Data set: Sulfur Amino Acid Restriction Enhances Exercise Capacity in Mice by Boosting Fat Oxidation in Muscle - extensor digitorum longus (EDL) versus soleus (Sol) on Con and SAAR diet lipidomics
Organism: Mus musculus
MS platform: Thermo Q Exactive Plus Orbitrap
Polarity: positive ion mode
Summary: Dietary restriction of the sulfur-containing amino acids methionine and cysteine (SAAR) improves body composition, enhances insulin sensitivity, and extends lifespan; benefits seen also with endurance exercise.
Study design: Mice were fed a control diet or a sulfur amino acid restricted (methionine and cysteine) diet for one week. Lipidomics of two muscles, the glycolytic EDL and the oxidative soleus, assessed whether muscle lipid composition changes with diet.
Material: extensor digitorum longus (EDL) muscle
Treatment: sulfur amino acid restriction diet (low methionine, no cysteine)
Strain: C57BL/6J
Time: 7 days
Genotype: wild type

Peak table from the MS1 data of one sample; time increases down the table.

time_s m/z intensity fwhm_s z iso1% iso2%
941 765.248 4.3e5 17 1 59 -
941 681.052 3.9e5 10 - - -
942 707.605 1.5e6 10 1 44 -
942 704.558 1.4e6 13 1 55 -
942 664.998 1.3e6 10 - - -
942 363.171 1.1e6 13 - - -
942 836.594 1.1e6 20 1 60 -
942 608.381 1.0e6 17 1 43 -
942 552.303 9.8e5 11 1 30 -
942 800.537 9.7e5 18 - - -
942 681.045 5.1e5 14 - - -
942 648.428 4.8e5 13 - - -
942 774.636 4.7e5 11 - - -
942 679.911 4.6e5 14 1 66 -
942 665.098 4.2e5 8 - - -
942 761.501 3.8e5 13 - - -
944 846.600 1.8e6 11 1 54 -
944 694.494 1.1e6 18 1 49 -
944 751.221 7.2e5 11 1 26 -
944 663.258 6.3e5 13 - - -
944 701.410 4.7e5 18 - - -
944 817.563 4.6e5 20 - - -
944 679.918 4.4e5 10 1 70 -
944 549.488 3.7e5 13 - - -
944 864.626 3.6e5 17 - - -
944 748.542 2.8e5 8 - - -
945 751.213 6.9e5 20 1 61 -
945 850.609 5.8e5 21 - - -
945 920.725 4.7e5 11 - - -
945 794.584 4.4e5 18 - - -
947 809.649 1.1e6 17 - - -
947 790.553 8.7e5 15 - - -
947 552.311 6.1e5 14 - - -
948 822.642 1.2e6 11 1 62 -
948 782.650 1.2e6 11 1 53 -
948 804.568 1.2e6 21 - - -
948 892.693 4.6e5 21 - - -
948 939.849 4.6e5 13 1 95 -
948 893.698 4.3e5 20 - - -
948 482.405 3.3e5 21 - - -
